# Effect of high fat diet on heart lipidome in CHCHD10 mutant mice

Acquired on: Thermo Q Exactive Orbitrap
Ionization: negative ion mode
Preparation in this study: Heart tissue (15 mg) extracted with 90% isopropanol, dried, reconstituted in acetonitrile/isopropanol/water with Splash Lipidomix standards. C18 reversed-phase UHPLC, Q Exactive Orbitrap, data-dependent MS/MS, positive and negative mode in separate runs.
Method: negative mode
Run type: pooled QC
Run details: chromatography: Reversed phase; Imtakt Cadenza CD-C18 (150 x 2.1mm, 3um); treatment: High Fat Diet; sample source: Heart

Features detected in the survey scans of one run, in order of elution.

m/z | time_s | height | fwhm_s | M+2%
900.4887 | 903 | 9.9e4 | 14 | -
1574.0212 | 904 | 5.4e5 | 9 | 56
844.4660 | 904 | 3.3e5 | 12 | -
892.5311 | 904 | 2.6e5 | 9 | -
870.4694 | 904 | 2.4e5 | 15 | -
906.4664 | 904 | 1.3e5 | 10 | -
379.2683 | 904 | 1.1e5 | 4 | -
1544.0535 | 904 | 8.3e4 | 8 | -
849.5044 | 904 | 3.2e5 | 11 | -
1597.0059 | 904 | 1.5e5 | 10 | -
517.4222 | 904 | 9.3e4 | 3 | -
837.4904 | 904 | 9.3e4 | 10 | -
991.4762 | 904 | 9.2e4 | 9 | -
294.1788 | 904 | 9.0e4 | 14 | -
1578.0230 | 904 | 8.2e4 | 7 | -
789.5172 | 905 | 9.4e5 | 12 | -
871.4852 | 905 | 7.5e5 | 13 | -
885.4876 | 905 | 1.9e5 | 8 | -
634.8817 | 905 | 9.0e4 | 8 | -
916.4652 | 905 | 3.5e5 | 12 | 23
527.4516 | 905 | 2.3e5 | 10 | -
1543.0531 | 905 | 1.6e5 | 7 | -
516.4183 | 905 | 1.4e5 | 8 | -
912.4538 | 905 | 1.0e5 | 6 | -
922.4829 | 906 | 6.7e5 | 11 | 19
869.5314 | 906 | 2.1e5 | 9 | -
1596.0007 | 906 | 1.9e5 | 10 | -
934.4407 | 906 | 1.4e5 | 6 | -
271.0457 | 906 | 1.2e5 | 5 | -
1577.0288 | 906 | 1.2e5 | 6 | -
650.9487 | 906 | 9.8e4 | 6 | -
1598.0087 | 906 | 9.5e4 | 9 | -
969.4727 | 906 | 8.5e4 | 6 | -
309.1706 | 906 | 8.5e4 | 3 | -
1567.0557 | 906 | 8.4e4 | 9 | -
846.4660 | 906 | 1.9e5 | 11 | -
812.4847 | 906 | 1.1e5 | 12 | -
221.1543 | 906 | 8.9e4 | 4 | -
526.4473 | 907 | 4.6e5 | 10 | -
543.4377 | 907 | 2.9e5 | 11 | 14
